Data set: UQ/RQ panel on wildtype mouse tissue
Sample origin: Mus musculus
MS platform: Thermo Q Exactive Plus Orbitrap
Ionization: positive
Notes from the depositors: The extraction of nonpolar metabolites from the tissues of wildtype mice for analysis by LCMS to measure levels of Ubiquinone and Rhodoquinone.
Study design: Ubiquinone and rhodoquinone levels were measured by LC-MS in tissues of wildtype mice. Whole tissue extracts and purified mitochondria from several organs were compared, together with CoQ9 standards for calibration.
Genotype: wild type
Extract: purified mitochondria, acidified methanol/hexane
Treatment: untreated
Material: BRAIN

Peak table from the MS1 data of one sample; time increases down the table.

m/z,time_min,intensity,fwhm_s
796.611,0.71,6.5e4,1
614.167,0.71,5.8e4,3
817.569,0.71,5.4e4,6
862.648,0.71,4.2e4,3
822.624,0.71,4.1e4,3
844.532,0.71,4.0e4,3
872.546,0.71,3.4e4,4
899.737,0.71,3.0e4,4
846.544,0.71,2.8e4,1
857.573,0.71,2.8e4,2
788.920,0.71,2.5e4,1
765.616,0.71,2.4e4,3
620.189,0.72,8.5e4,3
624.198,0.72,7.3e4,3
606.219,0.72,5.0e4,2
688.197,0.72,2.6e4,19
660.157,0.72,7.1e4,2
796.541,0.72,5.2e4,2
851.660,0.72,4.2e4,3
798.532,0.72,9.8e4,3
654.133,0.72,5.4e4,2
773.517,0.72,5.0e4,3
781.564,0.72,4.6e4,3
634.218,0.72,3.6e4,2
612.177,0.72,3.1e4,15
636.153,0.72,2.7e4,1
991.582,0.72,2.3e4,1
824.550,0.73,9.3e4,3
826.569,0.73,5.9e4,5
656.144,0.73,4.0e4,2
615.183,0.73,2.6e4,3
874.484,0.73,4.5e4,3
853.665,0.73,4.2e4,3
947.501,0.73,3.8e4,2
949.518,0.73,9.7e4,3
859.537,0.73,5.1e4,5
947.494,0.73,4.8e4,3
850.484,0.74,1.0e5,3
875.512,0.74,2.8e4,2
884.525,0.74,2.5e4,2
